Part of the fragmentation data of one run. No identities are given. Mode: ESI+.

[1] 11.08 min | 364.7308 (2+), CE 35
  136.9317 0.525
  154.9424 0.456
  172.9530 0.192
  192.9580 0.204
  210.9688 0.393
  228.9794 0.130
  375.1628 0.090
  429.1732 0.101
  431.1888 0.302
  447.1842 0.173
  449.1994 1.000
  450.2030 0.210
  685.4143 0.374
  686.4174 0.167

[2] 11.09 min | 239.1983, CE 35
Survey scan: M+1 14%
  53.8841 0.134
  54.1651 0.125
  54.2455 0.127
  90.9064 0.140
  114.4114 0.144
  119.3361 0.133
  124.5394 0.151
  128.3144 0.114
  161.2821 0.127
  168.6564 0.128
  173.5364 0.297
  210.4204 0.121
  239.1988 1.000

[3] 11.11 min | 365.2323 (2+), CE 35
  136.9317 0.579
  154.9424 0.439
  172.9529 0.213
  192.9581 0.224
  210.9687 0.408
  228.9794 0.129
  293.1800 0.094
  375.1628 0.082
  431.1888 0.308
  447.1837 0.172
  449.1994 1.000
  450.2030 0.226
  685.4147 0.377
  686.4175 0.162

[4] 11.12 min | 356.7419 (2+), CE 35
  85.1015 0.572
  95.0861 0.699
  147.9889 0.502
  156.9754 0.683
  173.5352 1.000
  182.0068 0.991
  226.8333 0.504
  240.9414 0.555
  295.2121 0.567
  407.8158 0.526
  430.3137 0.517
  431.2060 0.617
  669.4349 0.984
  670.4386 0.870

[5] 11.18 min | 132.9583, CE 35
  68.9826 0.607
  73.0651 0.147
  83.8689 0.057
  86.9932 1.000
  91.0243 0.078
  101.0087 0.139
  105.0038 0.927
  119.0194 0.593

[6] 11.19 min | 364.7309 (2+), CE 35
  136.9317 0.584
  154.9423 0.457
  172.9530 0.212
  192.9582 0.216
  210.9687 0.441
  228.9793 0.136
  293.1797 0.099
  429.1736 0.085
  431.1888 0.323
  447.1839 0.153
  449.1994 1.000
  450.2028 0.197
  685.4145 0.384
  686.4176 0.145

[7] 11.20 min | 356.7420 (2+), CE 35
  57.0702 0.587
  71.0858 0.411
  95.0859 0.301
  139.7448 0.295
  156.9750 0.707
  213.0020 0.425
  220.6581 0.296
  338.3441 0.685
  352.4053 0.337
  431.2069 0.704
  476.2626 0.341
  669.4361 1.000
  670.4429 0.472
  691.5668 0.284

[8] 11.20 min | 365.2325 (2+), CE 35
  136.9317 0.562
  154.9423 0.490
  172.9530 0.192
  192.9581 0.221
  210.9688 0.353
  228.9794 0.148
  293.1799 0.096
  311.1908 0.079
  431.1891 0.287
  447.1840 0.139
  449.1995 1.000
  450.2030 0.220
  685.4147 0.359
  686.4184 0.140

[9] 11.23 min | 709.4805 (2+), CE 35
  81.0703 0.091
  95.0860 0.111
  290.9354 0.158
  431.1882 0.073
  447.1841 0.083
  449.1992 0.168
  527.1497 0.082
  529.1658 0.111
  549.4901 1.000
  550.4930 0.219
  570.1932 0.131
  572.2081 0.218
  709.4827 0.139
  869.4778 0.110

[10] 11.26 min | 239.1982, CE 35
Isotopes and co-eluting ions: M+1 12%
  70.0802 0.174
  99.9339 0.165
  101.1013 0.149
  173.1508 0.195
  189.1103 0.161
  224.0570 0.156
  239.1987 1.000

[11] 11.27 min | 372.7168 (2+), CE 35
  57.0702 0.393
  71.0860 0.412
  81.0704 0.335
  95.0860 0.327
  156.9754 0.520
  182.0071 0.425
  195.9466 0.379
  213.9570 0.808
  226.9413 0.349
  238.0334 0.352
  309.1522 0.357
  431.2060 0.446
  669.4366 1.000
  670.4395 0.560

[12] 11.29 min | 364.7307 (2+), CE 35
  136.9317 0.534
  154.9423 0.435
  172.9529 0.210
  192.9580 0.190
  210.9686 0.398
  228.9792 0.131
  293.1797 0.091
  375.1626 0.087
  431.1885 0.300
  447.1837 0.144
  449.1992 1.000
  450.2028 0.199
  685.4144 0.377
  686.4175 0.184

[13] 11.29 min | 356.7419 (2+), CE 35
  69.0700 0.556
  71.0858 0.441
  156.9750 0.829
  173.5475 1.000
  173.5532 0.587
  182.0068 0.627
  194.9907 0.386
  213.0017 0.442
  228.9269 0.368
  338.3424 0.379
  431.2059 0.699
  451.2303 0.397
  669.4368 0.778
  670.4371 0.646

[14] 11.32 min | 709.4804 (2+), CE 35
  81.0704 0.109
  83.0860 0.072
  95.0860 0.127
  290.9354 0.170
  447.1837 0.083
  449.1992 0.153
  527.1501 0.084
  529.1663 0.100
  549.4901 1.000
  550.4933 0.213
  570.1927 0.109
  572.2086 0.212
  709.4885 0.162
  869.4770 0.107

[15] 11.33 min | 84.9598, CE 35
  54.5709 0.776
  75.0700 0.828
  75.2823 0.896
  82.5608 1.000

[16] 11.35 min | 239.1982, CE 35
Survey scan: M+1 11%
  57.0702 0.206
  81.0700 0.146
  89.0601 0.221
  172.0199 0.145
  223.2245 0.165
  228.2680 0.146
  230.2162 0.147
  239.1992 1.000

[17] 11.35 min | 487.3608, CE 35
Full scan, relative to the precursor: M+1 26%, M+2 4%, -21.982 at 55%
  305.1583 0.006
  487.3626 1.000

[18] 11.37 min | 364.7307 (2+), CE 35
  136.9317 0.549
  154.9424 0.438
  172.9529 0.184
  192.9582 0.209
  210.9688 0.365
  228.9795 0.130
  293.1799 0.078
  375.1628 0.082
  431.1891 0.286
  447.1841 0.144
  449.1995 1.000
  450.2030 0.229
  685.4151 0.366
  686.4184 0.147

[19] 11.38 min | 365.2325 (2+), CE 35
  136.9317 0.620
  154.9423 0.459
  172.9529 0.197
  192.9581 0.212
  210.9687 0.388
  228.9795 0.134
  293.1802 0.092
  429.1736 0.094
  431.1888 0.335
  447.1835 0.127
  449.1995 1.000
  450.2029 0.234
  685.4146 0.387
  686.4176 0.161

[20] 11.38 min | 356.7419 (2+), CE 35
  57.0703 0.192
  69.0703 0.229
  71.0859 0.156
  81.0704 0.140
  83.0860 0.244
  95.0861 0.186
  97.1017 0.222
  111.1171 0.119
  135.1173 0.183
  303.3058 0.135
  310.3115 0.182
  321.3166 0.261
  338.3432 1.000
  339.3468 0.371

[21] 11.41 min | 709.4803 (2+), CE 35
  67.0547 0.092
  81.0704 0.127
  95.0860 0.149
  290.9351 0.219
  308.9459 0.108
  447.1851 0.113
  449.1994 0.182
  529.1660 0.105
  549.4905 1.000
  550.4933 0.251
  570.1921 0.118
  572.2092 0.256
  709.4883 0.245
  869.4740 0.129

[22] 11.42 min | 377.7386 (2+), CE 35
  136.9317 0.273
  154.9423 0.223
  172.9530 0.091
  192.9582 0.130
  197.9846 0.076
  210.9688 0.229
  321.2114 0.126
  429.1735 0.082
  447.1840 0.109
  457.2045 0.531
  458.2079 0.119
  475.2154 1.000
  476.2191 0.195
  489.2310 0.083

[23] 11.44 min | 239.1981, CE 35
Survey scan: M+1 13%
  58.9020 0.119
  67.0224 0.134
  71.0854 0.099
  81.0702 0.162
  95.0859 0.116
  96.9254 0.104
  191.8133 0.124
  194.2249 0.113
  239.1988 1.000

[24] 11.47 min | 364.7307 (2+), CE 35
  136.9318 0.514
  154.9424 0.431
  172.9532 0.163
  192.9579 0.203
  210.9688 0.320
  228.9795 0.136
  311.1901 0.094
  431.1886 0.260
  447.1838 0.152
  449.1994 1.000
  450.2032 0.212
  463.2152 0.100
  685.4144 0.402
  686.4188 0.148

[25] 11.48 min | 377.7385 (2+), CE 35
  136.9318 0.087
  154.9424 0.130
  172.9529 0.136
  186.9687 0.060
  210.9687 0.093
  228.9794 0.156
  242.9953 0.064
  339.2220 0.072
  447.1839 0.098
  457.2039 0.081
  475.2153 1.000
  476.2186 0.232
  489.2310 0.314
  490.2343 0.072

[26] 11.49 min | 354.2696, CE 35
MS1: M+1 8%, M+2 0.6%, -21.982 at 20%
  58.0654 0.095
  83.9660 0.028
  354.2712 1.000

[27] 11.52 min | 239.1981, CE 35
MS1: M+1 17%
  52.9598 0.129
  74.0576 0.143
  80.0040 0.152
  90.0482 0.127
  95.0859 0.162
  124.9397 0.141
  239.1990 1.000

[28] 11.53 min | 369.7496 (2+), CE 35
  57.0703 0.555
  71.0858 0.352
  156.9753 0.740
  173.5470 0.482
  182.0069 1.000
  194.9908 0.435
  200.0173 0.346
  220.0231 0.491
  238.0335 0.515
  306.2801 0.366
  431.2072 0.639
  459.2390 0.683
  695.4529 0.955
  696.4548 0.503

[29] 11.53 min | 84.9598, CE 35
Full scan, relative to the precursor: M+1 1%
  50.0068 0.790
  50.0401 0.873
  50.0424 0.837
  51.0616 0.771
  56.0272 0.809
  59.9939 0.919
  63.0646 0.851
  64.0241 0.967
  65.9556 0.821
  66.9541 1.000
  69.0524 0.786
  70.0598 0.891
  75.1043 0.751
  79.9514 0.903

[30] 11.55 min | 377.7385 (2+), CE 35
  136.9317 0.256
  154.9424 0.198
  172.9530 0.083
  192.9581 0.137
  210.9688 0.230
  228.9794 0.071
  321.2115 0.123
  429.1736 0.072
  447.1838 0.083
  457.2046 0.525
  458.2080 0.111
  475.2154 1.000
  476.2188 0.227
  489.2315 0.080

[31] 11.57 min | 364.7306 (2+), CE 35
  136.9317 0.525
  154.9424 0.405
  172.9528 0.172
  192.9582 0.242
  210.9685 0.381
  228.9792 0.127
  429.1724 0.130
  431.1885 0.297
  447.1828 0.204
  449.1995 1.000
  450.2034 0.214
  463.2148 0.086
  685.4159 0.296
  686.4188 0.178

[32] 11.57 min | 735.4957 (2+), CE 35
  67.0547 0.095
  69.0703 0.095
  81.0704 0.130
  95.0861 0.129
  121.1018 0.089
  290.9353 0.121
  447.1844 0.096
  457.2047 0.257
  475.2155 0.407
  570.1930 0.116
  575.5060 1.000
  576.5097 0.236
  598.2246 0.141
  735.4991 0.119

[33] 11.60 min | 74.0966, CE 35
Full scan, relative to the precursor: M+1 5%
  50.4185 0.045
  74.0969 1.000

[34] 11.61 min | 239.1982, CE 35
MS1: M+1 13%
  57.0702 0.163
  67.0545 0.148
  70.9232 0.090
  83.0856 0.107
  95.0859 0.116
  239.1989 1.000

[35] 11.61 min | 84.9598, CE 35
  50.2418 1.000
  51.6461 0.786
  56.9651 0.934
  58.7401 0.785
  71.5574 0.776
  80.3168 0.854

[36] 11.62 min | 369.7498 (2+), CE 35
  57.0703 0.613
  71.0858 0.391
  156.9755 1.000
  182.0071 0.907
  194.9909 0.438
  200.0176 0.555
  220.0226 0.440
  238.0333 0.480
  295.2135 0.412
  306.2809 0.360
  431.2067 0.535
  459.2387 0.889
  695.4541 0.942
  696.4578 0.742

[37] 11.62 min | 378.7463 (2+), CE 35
  136.9317 0.680
  154.9424 0.544
  172.9530 0.215
  192.9580 0.246
  197.9846 0.142
  210.9687 0.466
  228.9794 0.141
  321.2116 0.133
  457.2045 0.560
  458.2078 0.555
  475.2154 1.000
  476.2189 0.907
  477.2288 0.361
  713.4454 0.137

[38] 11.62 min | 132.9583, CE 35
  68.9826 0.670
  73.0650 0.089
  77.0086 0.043
  86.0968 0.041
  86.9932 1.000
  91.0243 0.123
  100.0758 0.046
  101.0086 0.188
  105.0039 0.869
  112.0730 0.046
  114.9506 0.042
  119.0195 0.479

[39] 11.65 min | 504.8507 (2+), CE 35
  136.9318 0.067
  173.5475 0.159
  210.9686 0.157
  377.7399 0.772
  378.2413 0.204
  429.1730 0.050
  457.2037 0.362
  458.2076 0.052
  475.2153 1.000
  476.2195 0.174
  489.1429 0.047
  489.2323 0.057
  711.4285 0.192
  712.4363 0.061

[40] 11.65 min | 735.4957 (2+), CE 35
  81.0702 0.149
  95.0859 0.141
  295.1960 0.287
  313.2065 0.353
  387.2432 0.157
  429.1730 0.140
  457.2051 0.198
  475.2151 0.418
  563.5051 0.172
  575.5058 1.000
  576.5092 0.322
  598.2248 0.126
  625.4741 0.150
  735.4971 0.139

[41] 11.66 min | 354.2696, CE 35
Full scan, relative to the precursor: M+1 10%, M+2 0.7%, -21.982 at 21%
  353.2677 0.131
  354.2712 1.000

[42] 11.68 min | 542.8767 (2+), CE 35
  136.9318 0.096
  210.9688 0.131
  377.7401 0.231
  429.1734 0.115
  447.1838 0.098
  457.2047 0.607
  458.2080 0.096
  475.2153 1.000
  476.2185 0.156
  510.2528 0.191
  542.8795 0.188
  575.5059 0.143
  711.4302 0.210
  787.4835 0.134

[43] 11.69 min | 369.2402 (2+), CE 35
  110.5869 0.248
  156.9753 0.496
  179.6418 0.298
  182.0070 0.279
  212.6787 0.263
  306.2807 0.492
  323.3079 0.283
  337.2949 0.300
  369.2416 1.000
  431.2079 0.313
  509.3073 0.271
  568.2571 0.260
  680.3289 0.272
  695.4586 0.503

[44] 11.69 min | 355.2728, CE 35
  58.9895 0.006
  149.9737 0.005
  149.9954 0.007
  150.0059 0.006
  276.6995 0.005
  299.8170 0.006
  355.2738 1.000

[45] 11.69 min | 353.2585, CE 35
  353.2677 1.000

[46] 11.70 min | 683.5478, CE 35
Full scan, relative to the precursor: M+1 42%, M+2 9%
  353.2679 1.000

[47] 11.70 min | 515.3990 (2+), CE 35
  71.0860 0.035
  85.1017 0.023
  95.0861 0.025
  112.0287 0.094
  131.0022 0.058
  223.0498 0.071
  231.1440 0.177
  231.6456 0.027
  295.1957 0.074
  313.2064 0.094
  313.2750 0.027
  350.2594 1.000
  350.7610 0.297
  387.2435 0.092

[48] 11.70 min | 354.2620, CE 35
  353.2678 0.129
  354.2712 1.000

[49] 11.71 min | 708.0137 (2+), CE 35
  210.9687 0.062
  377.7399 0.127
  429.1734 0.072
  447.1838 0.074
  457.2045 0.482
  458.2075 0.059
  475.2153 0.788
  476.2186 0.094
  510.2524 0.156
  542.8792 1.000
  543.3809 0.442
  575.5057 0.106
  711.4301 0.101
  787.4831 0.098

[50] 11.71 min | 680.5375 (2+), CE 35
  71.0860 0.025
  112.0287 0.076
  131.0022 0.037
  223.0498 0.054
  231.1439 0.144
  295.1956 0.056
  313.2063 0.072
  313.2747 0.024
  350.2594 1.000
  350.7610 0.265
  387.2434 0.080
  515.3987 0.140
  515.9004 0.062

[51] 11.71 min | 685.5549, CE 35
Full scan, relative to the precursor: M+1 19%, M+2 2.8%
  353.2677 0.738
  354.2711 1.000
  355.2737 0.531
  373.2542 0.041
  611.4868 0.023

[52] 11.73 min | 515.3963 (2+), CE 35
  71.0860 0.036
  95.0860 0.026
  112.0287 0.098
  131.0021 0.056
  149.0128 0.026
  223.0498 0.070
  231.1439 0.182
  231.6455 0.031
  295.1957 0.076
  313.2063 0.108
  313.2748 0.028
  350.2593 1.000
  350.7609 0.303
  387.2434 0.093

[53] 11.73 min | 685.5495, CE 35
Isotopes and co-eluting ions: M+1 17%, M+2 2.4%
  353.2677 0.735
  354.2711 1.000
  355.2737 0.545
  373.2536 0.039
  611.4871 0.023

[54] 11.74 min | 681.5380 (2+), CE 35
  112.0286 0.081
  131.0021 0.055
  173.5343 0.049
  223.0497 0.089
  231.1438 0.147
  231.6452 0.088
  295.1960 0.078
  313.2062 0.088
  350.2591 0.815
  350.7610 1.000
  351.2622 0.301
  387.2433 0.109
  515.8992 0.153
  516.4016 0.085

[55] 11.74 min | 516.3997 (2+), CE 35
  71.0859 0.051
  112.0287 0.140
  131.0022 0.102
  143.0168 0.062
  223.0496 0.093
  231.1439 0.211
  231.6455 0.110
  295.1954 0.083
  313.2064 0.156
  350.2592 0.756
  350.7609 1.000
  351.2623 0.402
  387.2435 0.125
  388.2464 0.059

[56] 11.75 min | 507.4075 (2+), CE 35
  57.0701 0.044
  71.0858 0.061
  81.0701 0.044
  85.1014 0.065
  95.0859 0.055
  104.0397 0.069
  207.0718 0.103
  223.1548 0.170
  313.2752 0.092
  342.2704 1.000
  342.7722 0.369
  371.2658 0.501
  372.2682 0.111
  475.2389 0.057

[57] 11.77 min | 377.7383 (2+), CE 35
  136.9317 0.291
  154.9424 0.209
  172.9530 0.084
  192.9581 0.149
  197.9846 0.072
  210.9687 0.240
  321.2114 0.128
  429.1734 0.067
  447.1839 0.078
  457.2046 0.568
  458.2079 0.146
  475.2154 1.000
  476.2188 0.207
  489.2312 0.080

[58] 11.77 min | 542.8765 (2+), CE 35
  136.9317 0.090
  210.9686 0.123
  377.7398 0.267
  429.1732 0.088
  447.1841 0.100
  457.2046 0.582
  458.2086 0.092
  475.2152 1.000
  476.2188 0.150
  510.2527 0.175
  542.8794 0.236
  575.5054 0.128
  711.4298 0.250
  787.4825 0.147

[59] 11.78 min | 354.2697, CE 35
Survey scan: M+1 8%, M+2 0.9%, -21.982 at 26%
  80.0497 0.010
  139.9385 0.010
  168.9217 0.010
  280.1514 0.010
  310.9157 0.008
  347.1736 0.009
  354.2711 1.000

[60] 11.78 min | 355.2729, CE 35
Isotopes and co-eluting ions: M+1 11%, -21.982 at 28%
  58.0653 0.098
  82.8693 0.062
  232.7363 0.068
  309.1531 0.078
  332.1774 0.066
  355.2730 1.000

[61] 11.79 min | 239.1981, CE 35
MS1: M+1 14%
  57.0702 0.249
  67.0546 0.224
  67.0565 0.108
  81.0702 0.183
  95.0860 0.130
  141.0813 0.123
  194.0479 0.120
  239.1992 1.000

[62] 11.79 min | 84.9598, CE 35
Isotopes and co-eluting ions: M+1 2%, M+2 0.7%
  50.1557 0.571
  54.2743 0.693
  56.9651 1.000
  58.3800 0.565
  59.1254 0.574
  60.6424 0.725
  66.5815 0.721
  79.3208 0.647
  80.0382 0.602

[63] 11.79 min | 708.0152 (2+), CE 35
  51.4078 0.274
  95.0860 0.423
  300.5775 0.290
  313.2757 0.493
  314.2787 0.302
  355.2862 0.569
  356.2890 1.000
  457.2044 0.272
  475.2140 0.623
  519.4419 0.396
  542.8801 0.739
  566.4883 0.938
  566.5307 0.340
  941.4888 0.328

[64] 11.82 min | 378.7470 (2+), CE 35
  136.9317 0.674
  154.9424 0.553
  172.9530 0.214
  192.9581 0.282
  210.9688 0.525
  228.9794 0.174
  321.2115 0.193
  449.1996 0.242
  457.2047 0.595
  458.2080 0.504
  475.2153 1.000
  476.2188 0.875
  477.2283 0.318
  713.4457 0.184

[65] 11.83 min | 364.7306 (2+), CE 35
  136.9317 0.544
  151.0968 0.084
  154.9424 0.459
  172.9529 0.151
  192.9581 0.193
  210.9688 0.418
  228.9794 0.146
  293.1795 0.094
  431.1886 0.381
  447.1839 0.167
  449.1993 1.000
  450.2030 0.167
  685.4154 0.373
  686.4182 0.179

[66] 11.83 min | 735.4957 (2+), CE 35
  69.0704 0.093
  81.0704 0.132
  95.0861 0.128
  290.9356 0.098
  429.1731 0.078
  447.1847 0.097
  457.2050 0.253
  475.2155 0.421
  555.1829 0.090
  570.1935 0.090
  575.5062 1.000
  576.5093 0.263
  598.2251 0.150
  735.4969 0.157

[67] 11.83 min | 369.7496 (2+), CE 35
  57.0701 0.532
  71.0858 0.535
  156.9757 0.729
  182.0071 1.000
  194.9909 0.641
  200.0174 0.578
  213.0018 0.474
  220.0229 0.649
  238.0337 0.717
  295.2134 0.492
  431.2070 0.652
  459.2376 0.695
  695.4543 0.947
  696.4557 0.533

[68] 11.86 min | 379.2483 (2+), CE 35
  136.9317 1.000
  154.9424 0.822
  172.9529 0.382
  192.9581 0.368
  210.9688 0.697
  228.9796 0.255
  449.1998 0.695
  457.2046 0.434
  458.2082 0.324
  459.2166 0.346
  475.2155 0.908
  476.2191 0.561
  477.2287 0.733
  713.4458 0.454

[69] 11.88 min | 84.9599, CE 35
  54.1158 0.910
  56.9651 1.000
  64.4994 0.894
  64.9337 0.919
  66.8778 0.845
  68.5220 0.880
  69.8582 0.887
  70.4967 0.892
  77.7588 0.920

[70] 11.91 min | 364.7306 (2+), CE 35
  136.9317 0.476
  154.9424 0.522
  172.9531 0.180
  192.9580 0.212
  210.9689 0.369
  228.9793 0.154
  375.1622 0.084
  393.1723 0.095
  431.1889 0.321
  447.1841 0.118
  449.1994 1.000
  450.2020 0.194
  685.4152 0.350
  686.4189 0.189

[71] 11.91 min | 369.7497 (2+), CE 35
  57.0702 0.707
  71.0858 0.434
  156.9751 0.864
  173.5330 0.461
  182.0067 1.000
  194.9909 0.447
  200.0176 0.500
  220.0222 0.453
  238.0331 0.634
  295.2129 0.390
  431.2066 0.492
  459.2381 0.982
  695.4543 0.711
  696.4565 0.862

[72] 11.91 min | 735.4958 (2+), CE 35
  67.0545 0.085
  69.0701 0.086
  95.0860 0.153
  121.1016 0.090
  173.5352 0.085
  290.9351 0.091
  457.2044 0.230
  475.2152 0.458
  570.1930 0.120
  575.5058 1.000
  576.5089 0.238
  598.2251 0.150
  735.4871 0.220
  895.4926 0.099

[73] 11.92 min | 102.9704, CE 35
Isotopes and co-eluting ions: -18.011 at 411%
  52.1809 0.820
  56.4766 0.804
  61.3686 0.803
  66.3367 0.771
  71.1120 0.851
  74.0602 0.926
  78.9411 0.978
  90.7910 0.845
  97.7253 1.000

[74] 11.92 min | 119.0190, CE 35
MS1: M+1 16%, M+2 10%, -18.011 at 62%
  52.7253 0.802
  62.9347 0.883
  77.6353 0.922
  83.8616 0.810
  88.9652 0.770
  109.1602 1.000
  112.4286 0.847

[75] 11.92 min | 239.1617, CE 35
  54.0034 0.146
  75.0349 0.118
  84.9601 0.222
  164.1831 0.144
  239.1630 1.000

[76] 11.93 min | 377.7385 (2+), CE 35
  136.9317 0.289
  154.9423 0.207
  172.9529 0.076
  192.9581 0.133
  197.9847 0.068
  210.9687 0.233
  228.9793 0.069
  321.2112 0.133
  447.1832 0.077
  457.2045 0.592
  458.2077 0.133
  475.2153 1.000
  476.2188 0.219
  489.2305 0.072

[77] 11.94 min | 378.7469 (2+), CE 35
  136.9317 0.638
  154.9423 0.591
  172.9530 0.213
  192.9581 0.307
  210.9687 0.504
  228.9793 0.179
  321.2116 0.180
  449.1996 0.313
  457.2045 0.579
  458.2079 0.519
  475.2152 1.000
  476.2186 0.776
  477.2285 0.283
  713.4445 0.195

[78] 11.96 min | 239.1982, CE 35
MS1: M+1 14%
  57.0701 0.072
  67.0547 0.063
  84.9599 0.183
  131.0271 0.067
  133.9646 0.068
  136.9313 0.067
  217.0692 0.074
  239.1988 1.000

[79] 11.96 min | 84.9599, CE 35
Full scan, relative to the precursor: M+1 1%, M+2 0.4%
  51.3727 0.306
  53.7387 0.369
  56.9650 1.000
  68.0942 0.306
  74.2282 0.350

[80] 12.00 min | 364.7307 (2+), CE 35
  136.9318 0.392
  154.9422 0.337
  172.9528 0.170
  192.9579 0.177
  197.9846 0.076
  210.9688 0.331
  228.9798 0.098
  375.1614 0.082
  431.1893 0.225
  447.1827 0.136
  449.1994 1.000
  450.2025 0.161
  685.4142 0.346
  686.4194 0.186

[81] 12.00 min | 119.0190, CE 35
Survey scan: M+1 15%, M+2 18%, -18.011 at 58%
  67.0395 1.000
  72.0810 0.815
  91.0548 0.978
  113.9687 0.793

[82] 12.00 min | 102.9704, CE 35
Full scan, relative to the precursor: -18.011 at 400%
  78.6073 0.999
  78.7196 1.000
  79.4586 0.990

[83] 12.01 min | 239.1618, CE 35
  84.9600 0.192
  95.0857 0.154
  112.1174 0.105
  165.1220 0.115
  200.9585 0.107
  239.1629 1.000

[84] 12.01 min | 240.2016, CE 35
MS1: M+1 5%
  64.9937 0.447
  107.0554 0.414
  124.9498 0.462
  131.9812 0.403
  145.1617 0.438
  240.2024 1.000

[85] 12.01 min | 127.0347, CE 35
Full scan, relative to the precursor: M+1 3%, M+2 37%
  67.0546 0.378
  71.0494 0.288
  81.0701 0.472
  97.0080 0.261
  99.0036 0.510
  109.1016 0.452
  113.0194 1.000
  127.0348 0.278

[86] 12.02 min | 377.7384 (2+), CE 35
  136.9318 0.266
  154.9424 0.206
  172.9530 0.088
  192.9579 0.134
  197.9842 0.080
  210.9687 0.226
  228.9791 0.074
  321.2112 0.117
  447.1850 0.080
  457.2045 0.611
  458.2078 0.119
  475.2155 1.000
  476.2190 0.232
  489.2310 0.083

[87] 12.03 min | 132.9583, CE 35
  60.0451 0.032
  68.9826 0.635
  73.0651 0.153
  86.9932 1.000
  91.0244 0.077
  101.0088 0.153
  102.0075 0.035
  105.0039 0.789
  105.0705 0.040
  119.0196 0.532
  123.0143 0.053

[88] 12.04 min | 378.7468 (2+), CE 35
  136.9318 0.603
  154.9425 0.444
  172.9528 0.256
  192.9579 0.280
  197.9845 0.141
  210.9688 0.454
  228.9795 0.156
  449.1991 0.299
  457.2043 0.525
  458.2087 0.477
  475.2159 0.993
  476.2184 1.000
  477.2292 0.298
  713.4455 0.236

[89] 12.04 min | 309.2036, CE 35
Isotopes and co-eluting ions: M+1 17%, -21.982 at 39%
  52.0715 0.052
  67.0182 0.053
  80.9483 0.066
  84.9601 0.117
  85.0067 0.048
  149.9698 0.058
  149.9991 0.113
  204.8901 0.056
  205.1165 0.054
  236.7294 0.055
  309.2048 1.000

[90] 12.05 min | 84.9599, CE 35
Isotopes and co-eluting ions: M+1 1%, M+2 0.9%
  51.7559 0.491
  56.9650 1.000
  57.0230 0.472
  60.1464 0.509
  60.7817 0.549
  69.7896 0.700
  72.2586 0.477

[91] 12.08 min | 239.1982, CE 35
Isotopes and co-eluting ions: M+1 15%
  84.9601 0.101
  91.0548 0.057
  95.0860 0.057
  148.9963 0.045
  154.1349 0.045
  177.9447 0.053
  207.1416 0.049
  237.2637 0.047
  239.1991 1.000

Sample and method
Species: Vibrio cholerae
Acquired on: Thermo Fusion Orbitrap
Material: bacterial cells
Strain: N16961 background
Method: rp pos
Study: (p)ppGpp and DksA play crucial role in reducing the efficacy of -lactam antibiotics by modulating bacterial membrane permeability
